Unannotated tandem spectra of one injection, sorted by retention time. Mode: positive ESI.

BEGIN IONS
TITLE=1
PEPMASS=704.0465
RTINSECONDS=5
644.0110 100
645.0190 19
646.0235 9
401.8402 7
324.8922 7
330.9946 6
624.9191 6
550.9304 5
306.9588 5
639.7814 5
543.8419 5
646.4542 4
616.8035 4
415.9798 4
644.9280 3
END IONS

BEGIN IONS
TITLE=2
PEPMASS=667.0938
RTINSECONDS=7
622.0313 100
623.0311 20
558.0072 10
456.0017 7
391.9751 7
514.9870 6
621.9698 6
615.8397 6
601.0543 6
413.9660 5
599.1046 5
506.7515 5
534.8763 5
621.9167 5
554.8312 4
478.9430 4
END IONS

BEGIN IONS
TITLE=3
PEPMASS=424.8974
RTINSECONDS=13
288.9234 100
381.0258 50
220.9352 34
218.9208 27
256.9388 17
90.9780 13
191.0403 11
390.9792 10
158.9641 9
206.9575 9
80.9497 9
191.0807 9
356.9163 8
302.9398 7
96.9244 6
186.9093 6
226.9543 6
159.9716 6
END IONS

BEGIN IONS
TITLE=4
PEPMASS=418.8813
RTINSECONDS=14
216.9246 100
226.9524 99
381.0205 64
90.9747 51
375.0075 50
158.9649 38
288.9247 36
337.0355 29
220.9341 23
376.0108 23
382.0293 22
298.9299 20
352.9935 20
230.9445 18
383.0319 18
290.9265 17
222.8743 15
280.9037 15
END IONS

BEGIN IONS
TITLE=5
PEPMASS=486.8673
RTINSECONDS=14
226.9520 100
220.9333 49
158.9647 44
216.9232 34
288.9286 34
280.8893 32
218.9220 26
90.9736 25
232.8969 23
381.0232 18
302.8301 18
219.0787 17
304.8960 14
396.7932 14
96.9168 13
177.0296 13
106.9494 13
384.7749 13
END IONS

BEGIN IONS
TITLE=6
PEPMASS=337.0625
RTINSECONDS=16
337.0631 100
204.0249 14
279.0560 12
203.0783 7
175.0445 3
233.0538 3
146.0211 3
247.0655 2
132.0042 2
261.0456 2
138.0533 2
178.0089 2
217.0556 2
221.0508 1
280.0529 1
205.0300 1
134.0208 1
235.0684 1
END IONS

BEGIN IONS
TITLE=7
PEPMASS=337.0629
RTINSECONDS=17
337.0626 100
279.0580 11
204.0254 11
132.0027 3
247.0675 3
233.0524 3
203.0765 3
178.0068 2
221.0519 2
293.0759 2
235.0665 2
221.0866 2
190.0053 1
146.0194 1
261.0472 1
219.0279 1
174.0164 1
249.0463 1
END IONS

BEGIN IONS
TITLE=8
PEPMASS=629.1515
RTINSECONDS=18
337.0628 100
338.0663 13
315.0809 12
629.1582 7
339.0660 3
279.0573 3
316.0839 2
END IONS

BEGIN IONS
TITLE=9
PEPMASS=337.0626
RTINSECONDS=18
337.0626 100
279.0576 11
204.0267 10
203.0770 6
233.0522 4
132.0045 3
178.0088 3
221.0897 2
247.0687 2
280.0598 2
146.0192 2
138.0531 2
217.0578 2
261.0483 1
293.0726 1
175.0449 1
160.0343 1
204.0871 1
END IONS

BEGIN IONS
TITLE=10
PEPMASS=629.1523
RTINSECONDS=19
337.0629 100
338.0663 14
315.0811 14
629.1531 8
316.0833 2
END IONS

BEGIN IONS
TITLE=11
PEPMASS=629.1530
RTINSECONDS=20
337.0627 100
338.0657 16
315.0815 10
629.1514 9
204.0253 2
END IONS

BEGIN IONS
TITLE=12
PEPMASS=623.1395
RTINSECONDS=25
331.0475 100
623.1368 37
540.0074 23
287.0558 20
349.0567 14
477.9849 13
558.0178 8
541.0033 6
305.0711 6
332.0473 6
455.9881 5
227.9264 5
269.0471 5
393.9732 5
243.0662 5
413.9742 5
350.0536 5
373.9612 4
END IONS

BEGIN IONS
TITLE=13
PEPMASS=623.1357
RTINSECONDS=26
331.0483 100
623.1376 46
540.0057 32
287.0563 19
332.0503 17
349.0573 17
269.0440 10
289.9481 10
558.0154 9
477.9911 9
475.9875 7
225.0519 7
305.0706 7
331.9560 7
393.9706 6
267.9443 6
455.9846 5
290.9285 5
END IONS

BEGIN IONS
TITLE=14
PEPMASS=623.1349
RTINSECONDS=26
331.0465 100
623.1376 59
540.0081 21
349.0591 14
332.0497 13
287.0560 11
477.9853 11
475.9965 10
225.0539 8
558.0198 6
333.0540 5
289.9453 5
393.9722 5
455.9926 5
305.0719 5
227.9249 5
290.9260 4
413.9800 4
END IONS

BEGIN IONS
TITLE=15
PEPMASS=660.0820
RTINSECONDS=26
315.0816 100
316.0870 17
281.0158 12
257.0819 9
293.1041 8
368.9688 8
546.0624 7
631.6841 7
603.0914 7
528.0497 7
654.7271 7
314.9936 6
422.0510 6
660.0761 6
346.0278 5
557.0640 5
343.0202 5
574.0934 4
END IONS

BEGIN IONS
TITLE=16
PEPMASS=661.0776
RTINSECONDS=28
315.0783 100
316.0811 16
369.0005 10
269.9897 6
622.0451 6
364.0544 6
528.0366 5
182.0479 5
521.0703 5
318.1180 4
538.0884 4
337.0668 4
279.0471 4
434.2589 3
530.0649 3
654.0760 3
659.0519 3
317.7645 3
END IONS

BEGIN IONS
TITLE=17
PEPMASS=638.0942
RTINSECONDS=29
293.1008 100
160.0602 29
349.0221 14
247.0926 9
294.1022 6
188.9687 4
636.2467 4
292.6995 3
END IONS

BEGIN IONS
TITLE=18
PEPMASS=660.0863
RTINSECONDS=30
315.0826 100
315.0476 10
528.0585 6
316.0828 6
367.0978 6
160.0623 5
257.0727 4
293.0384 4
331.0502 4
429.0071 4
445.0698 4
472.9213 4
541.0683 4
368.1345 4
367.1503 3
211.0429 3
488.0610 3
225.0577 3
END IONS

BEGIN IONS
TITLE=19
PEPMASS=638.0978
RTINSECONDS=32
293.1003 100
160.0607 41
347.0146 22
349.0334 20
294.0969 11
295.1048 9
293.0397 7
315.0822 7
315.0418 7
371.0013 6
248.1034 6
303.0318 6
261.0275 5
302.0192 5
338.0615 5
174.1089 4
170.0860 4
295.0396 4
END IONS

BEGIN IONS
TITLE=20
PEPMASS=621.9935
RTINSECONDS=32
331.0468 100
540.0082 31
477.9887 17
349.0597 16
287.0530 13
558.0103 12
393.9720 11
332.0526 8
267.9385 7
475.9961 7
311.9465 7
269.0478 7
305.0704 7
413.9736 7
351.9667 7
455.9938 6
292.9225 6
225.0519 6
END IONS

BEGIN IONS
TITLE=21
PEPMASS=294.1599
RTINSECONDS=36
160.0616 100
132.0662 29
161.0658 5
247.0930 5
114.0561 3
132.1022 2
END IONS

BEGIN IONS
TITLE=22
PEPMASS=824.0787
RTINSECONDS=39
644.0107 100
315.0826 51
645.0144 24
203.0522 15
316.0795 14
622.0165 13
483.0447 11
142.9340 11
335.8824 11
581.0182 11
643.9244 11
210.0503 10
489.9466 10
384.9760 9
720.9877 9
572.4580 9
450.9954 9
537.0254 9
END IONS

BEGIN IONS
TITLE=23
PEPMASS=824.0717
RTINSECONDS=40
644.0141 100
203.0530 35
315.0784 27
645.0204 11
660.0874 8
367.0058 7
715.9564 7
645.4121 7
728.0443 6
717.0414 6
809.0223 6
479.9283 6
647.1163 5
471.4668 5
559.4842 5
709.5308 5
640.4866 5
645.0892 5
END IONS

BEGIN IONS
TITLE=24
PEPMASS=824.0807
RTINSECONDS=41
644.0085 100
203.0554 60
645.0186 27
315.0798 21
210.0485 10
720.9941 7
809.0236 7
715.9783 6
725.4716 6
331.0547 6
244.0764 6
577.8481 6
711.9207 6
789.9197 6
337.0694 5
686.9095 5
203.0206 5
712.0084 5
END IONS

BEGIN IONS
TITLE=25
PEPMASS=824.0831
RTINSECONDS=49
644.0117 100
203.0562 31
459.4854 11
582.0819 10
205.0627 10
531.0075 10
637.9436 9
644.9252 8
645.0098 8
761.8685 8
337.0632 8
657.8639 8
646.0292 7
643.9529 7
690.0604 6
695.9376 6
756.7108 6
694.3951 6
END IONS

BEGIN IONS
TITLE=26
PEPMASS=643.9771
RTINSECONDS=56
480.0212 100
463.8402 87
566.9098 87
419.9315 77
528.0279 77
562.8293 74
616.8159 64
180.8923 62
427.0105 62
464.9248 56
463.9728 54
480.7946 49
488.8542 46
408.8575 44
END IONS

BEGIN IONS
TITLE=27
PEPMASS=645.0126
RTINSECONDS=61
450.9883 100
175.0499 95
480.8646 92
353.0324 81
371.9896 70
537.8319 70
471.1979 62
450.8730 46
526.8903 43
END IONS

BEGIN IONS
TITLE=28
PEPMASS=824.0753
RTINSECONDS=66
644.0164 100
203.0552 67
595.3830 8
536.8366 8
544.9017 7
219.0467 7
420.8730 7
667.7762 6
223.0086 6
412.8537 6
564.7354 6
644.7987 5
821.6993 5
721.9410 4
600.7811 4
END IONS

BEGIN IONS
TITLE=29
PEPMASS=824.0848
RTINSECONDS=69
644.0181 100
203.0547 40
645.0218 16
644.9814 9
402.8599 8
435.2520 8
669.9507 8
346.1437 7
412.8572 6
713.7469 6
135.0055 5
480.8703 5
588.8492 5
696.7791 5
727.8837 5
668.7061 5
677.7270 5
694.7728 5
END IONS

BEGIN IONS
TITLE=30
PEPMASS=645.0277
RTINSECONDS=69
645.0182 100
535.4193 20
642.9504 18
591.8627 17
80.9471 15
434.7861 15
509.8139 15
643.1918 12
437.8819 12
524.8062 12
569.9653 11
596.1005 11
581.9734 10
548.9395 10
514.8486 10
342.8470 8
549.9859 8
END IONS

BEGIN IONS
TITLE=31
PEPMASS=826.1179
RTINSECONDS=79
622.0303 100
203.0521 21
644.0159 16
643.9724 10
273.9608 8
204.0645 8
760.4378 7
188.0717 7
205.0964 7
354.9773 7
645.0010 7
684.3596 7
623.0529 7
621.9543 6
205.0594 6
584.9438 6
625.9418 5
767.8152 5
END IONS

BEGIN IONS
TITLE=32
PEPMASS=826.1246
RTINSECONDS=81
622.0232 100
205.0968 33
203.0553 28
644.0117 27
645.0361 8
623.0271 8
188.0495 7
623.5449 7
706.8367 6
359.0274 6
416.8941 6
539.9939 6
536.8902 5
707.9612 5
624.0323 5
621.8069 5
665.0002 5
188.0679 5
END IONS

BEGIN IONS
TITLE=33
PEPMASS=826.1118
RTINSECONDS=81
622.0321 100
188.0732 57
644.0133 44
205.0988 43
203.0504 22
622.8601 20
189.0706 15
645.0142 15
623.0335 14
605.8707 13
146.0622 12
249.0617 12
621.8735 12
188.0042 10
643.0432 10
714.7289 10
534.6566 10
269.9406 9
END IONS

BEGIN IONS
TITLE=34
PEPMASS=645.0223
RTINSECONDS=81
645.0159 100
142.9367 53
411.0022 53
640.1931 46
510.1121 42
132.0823 41
203.0520 40
367.9903 35
634.8504 35
513.0476 33
541.4442 33
249.0618 32
569.2021 32
491.8460 27
546.1171 26
430.8017 25
618.8846 21
END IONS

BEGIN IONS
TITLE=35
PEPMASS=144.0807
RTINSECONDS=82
144.0819 100
143.0764 13
END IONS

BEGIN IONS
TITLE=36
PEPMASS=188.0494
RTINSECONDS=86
146.0613 100
170.0608 28
147.0641 26
118.0640 17
144.0816 14
142.0614 9
145.0897 5
143.0713 5
163.9702 5
117.0724 4
115.0864 4
144.0464 3
160.0800 2
171.0596 2
END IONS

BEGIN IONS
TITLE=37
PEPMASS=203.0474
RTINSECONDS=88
188.0721 100
146.0605 35
118.0667 8
159.0887 7
105.9564 4
126.9457 3
188.0288 3
170.0611 3
144.0861 3
END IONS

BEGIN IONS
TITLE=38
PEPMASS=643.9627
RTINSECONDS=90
562.7241 100
356.8625 82
493.8683 75
452.8394 68
592.7266 68
522.8867 66
175.0358 59
534.8594 59
623.0071 59
475.8492 50
470.8729 48
590.8532 45
391.8671 39
END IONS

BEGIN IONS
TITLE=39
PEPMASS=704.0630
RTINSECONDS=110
644.0075 100
645.0110 21
592.8929 10
469.0207 7
316.7153 7
646.0245 7
310.8075 6
587.6956 6
605.7802 6
663.6741 5
500.9186 5
524.9272 5
564.6765 5
175.0325 5
428.8821 5
608.8949 4
504.7286 4
564.8015 4
END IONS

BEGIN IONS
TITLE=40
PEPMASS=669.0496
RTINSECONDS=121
622.0322 100
623.0342 36
669.0550 32
649.3154 20
648.7231 13
491.2256 12
444.1375 12
545.0084 10
621.2504 10
244.1418 10
378.7148 10
149.0211 9
459.8994 9
480.9191 9
561.9780 9
600.9355 9
504.8188 8
585.9265 8
END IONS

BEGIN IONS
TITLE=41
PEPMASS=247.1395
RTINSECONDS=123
188.0721 100
146.0605 33
189.0732 29
163.9867 8
188.0444 5
184.9509 5
END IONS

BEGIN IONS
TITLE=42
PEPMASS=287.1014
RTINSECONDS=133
287.1042 100
271.0763 12
240.1090 7
269.0957 6
285.1031 5
169.0606 5
206.0800 5
281.9387 4
273.9273 4
END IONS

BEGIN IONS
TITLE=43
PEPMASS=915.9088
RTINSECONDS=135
867.5619 100
867.8900 81
867.7346 59
877.2149 45
765.3691 42
792.5349 39
806.7031 37
366.1375 37
197.0454 36
840.6993 33
186.0764 31
758.0007 31
792.1965 30
126.0548 30
786.7074 30
840.3736 30
714.5051 29
808.0508 29
END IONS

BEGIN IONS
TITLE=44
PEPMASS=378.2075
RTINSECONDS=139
328.6750 100
329.1678 29
197.1306 28
116.0715 26
198.1287 24
333.1934 21
329.6780 17
129.1031 16
361.0138 15
322.1728 14
126.0512 13
370.6645 12
295.2029 11
250.1175 11
271.0351 10
282.9403 10
199.1097 10
288.1651 10
END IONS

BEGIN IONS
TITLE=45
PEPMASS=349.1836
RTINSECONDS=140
349.1836 100
303.0072 10
273.1269 10
231.0069 9
265.2750 9
239.1365 8
END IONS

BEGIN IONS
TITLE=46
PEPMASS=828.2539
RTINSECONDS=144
828.2660 100
792.4919 68
203.0550 53
811.2398 47
777.8438 46
187.0719 45
747.0096 42
644.0173 41
662.7512 41
756.8386 41
825.2416 41
774.4093 40
825.0209 38
775.5114 37
818.2435 36
586.8884 35
777.4089 34
819.9186 34
END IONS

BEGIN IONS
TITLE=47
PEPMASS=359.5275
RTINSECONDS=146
120.0821 100
322.1866 62
210.1264 53
254.1652 49
329.6722 38
175.1228 31
86.0602 25
121.0855 18
158.0960 16
306.6661 15
167.1166 14
272.1539 14
138.0599 12
217.1292 12
275.1277 12
353.8674 11
213.1164 11
139.0060 11
END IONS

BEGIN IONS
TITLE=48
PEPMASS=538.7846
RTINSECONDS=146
538.7828 100
533.7640 13
530.2891 13
471.9970 12
168.0663 11
437.7281 11
509.7568 11
159.0908 9
502.2743 9
315.0751 9
337.0770 9
514.0750 9
496.8591 8
157.1071 8
415.9051 8
377.1475 8
379.1963 8
537.1977 7
END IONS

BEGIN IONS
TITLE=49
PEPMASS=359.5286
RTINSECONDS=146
120.0802 100
210.1245 38
305.1613 27
353.8542 24
329.6700 24
322.1846 22
171.0815 20
175.1175 17
195.1134 17
157.0969 15
158.0922 14
116.0720 13
124.0861 12
251.9819 12
172.1092 11
167.0847 10
209.1468 10
286.1540 10
END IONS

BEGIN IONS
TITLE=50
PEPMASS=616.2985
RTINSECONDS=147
540.0046 100
616.3019 94
478.2553 79
293.0143 68
373.9855 53
299.1057 42
102.0576 40
554.9337 39
610.6265 39
443.2450 38
187.0740 35
227.9344 34
425.0244 34
329.1985 33
393.9792 33
548.2733 33
596.9861 32
287.9481 31
END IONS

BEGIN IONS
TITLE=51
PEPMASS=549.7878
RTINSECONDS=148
549.7891 100
110.0720 41
537.5447 11
254.1508 10
296.1695 9
524.2371 9
270.1115 8
470.4294 8
489.3199 8
288.1313 8
439.1538 7
176.8940 7
324.1470 7
356.0163 7
528.9828 7
384.2704 7
512.4655 7
325.1505 6
END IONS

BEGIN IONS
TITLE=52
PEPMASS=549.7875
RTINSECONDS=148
549.7885 100
110.0711 25
296.1378 11
169.0742 9
525.7781 9
224.1176 8
537.5386 8
197.0941 7
324.1375 7
469.9307 6
83.0209 6
185.0699 6
264.1212 6
293.0138 6
519.2524 6
317.1358 6
371.1070 6
332.7716 5
END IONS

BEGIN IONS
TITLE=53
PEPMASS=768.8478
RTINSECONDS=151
768.8505 100
445.2466 41
675.8189 22
645.3207 19
240.0932 15
766.3393 14
644.0213 12
676.3221 12
717.9956 12
684.3101 12
574.2889 11
515.0494 11
738.3203 11
257.1664 10
741.3666 10
700.2526 10
747.3330 10
757.8769 10
END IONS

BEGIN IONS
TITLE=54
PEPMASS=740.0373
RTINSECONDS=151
182.0820 100
136.0762 32
239.1024 28
632.1608 22
259.1049 21
193.1016 20
202.0959 19
713.1694 18
645.1573 18
706.6820 18
735.0231 18
296.1161 17
716.2404 17
145.0685 16
353.1504 15
680.9324 13
441.1756 13
508.9283 13
END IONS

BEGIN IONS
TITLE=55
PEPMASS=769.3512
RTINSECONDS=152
769.3580 100
758.4173 47
763.2090 26
461.1810 25
766.2681 25
761.3771 24
217.1035 23
704.5533 22
141.1023 21
676.3230 21
690.4474 21
724.2232 21
764.8555 21
720.4162 21
306.9485 20
574.2748 20
574.2391 20
167.0918 19
END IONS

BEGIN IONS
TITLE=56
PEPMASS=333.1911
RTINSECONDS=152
190.9872 100
250.9397 100
267.9661 76
201.1206 71
227.1285 64
331.1661 64
142.9995 56
211.8946 49
123.1020 44
238.1446 42
END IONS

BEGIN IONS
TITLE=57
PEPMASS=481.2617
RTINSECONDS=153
481.2655 100
338.9167 11
469.0757 9
254.1096 9
376.9452 9
231.0735 9
236.1445 8
336.9748 8
357.0110 8
291.1198 8
392.8142 7
86.0962 7
132.1079 6
420.9022 6
396.8825 6
87.0436 6
221.1033 6
360.9084 4
END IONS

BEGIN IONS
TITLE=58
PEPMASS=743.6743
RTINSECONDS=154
743.6724 100
737.9979 20
240.1349 13
680.3493 12
651.8419 12
737.6498 11
337.1517 10
504.7592 7
681.3475 7
382.1734 7
672.3401 6
676.2983 6
229.0949 5
654.6354 5
230.0784 5
428.1631 4
461.7552 4
738.6686 4
END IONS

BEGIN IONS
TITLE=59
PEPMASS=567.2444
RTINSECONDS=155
567.2418 100
120.0796 57
424.2529 30
253.1426 29
264.9398 29
562.9948 28
445.4590 27
453.9025 26
387.6891 25
226.1117 23
190.0920 22
395.2605 22
461.4180 22
563.9856 21
326.1083 20
456.7440 20
482.6546 20
431.9673 20
END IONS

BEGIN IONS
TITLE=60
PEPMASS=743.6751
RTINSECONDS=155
743.6768 100
680.3505 26
680.8526 16
737.6707 12
382.1655 9
505.2722 8
737.9971 8
268.1277 8
240.1356 8
731.6714 8
643.9671 7
214.1228 6
738.3407 6
329.1522 6
740.2914 6
497.1952 6
337.1548 6
655.3062 5
END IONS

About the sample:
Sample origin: Homo sapiens
Mass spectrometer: maXis
Preparation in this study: Blood plasma untargeted LC-MS/MS on a maXis qTOF, positive mode.
Clinical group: before antibiotics
Time: 030 min after dosing
Material: blood plasma
Method: LC-MS/MS positive mode maXis
Treatment: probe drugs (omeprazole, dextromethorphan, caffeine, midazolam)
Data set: INN - Drug Metabolism Blood
Accession: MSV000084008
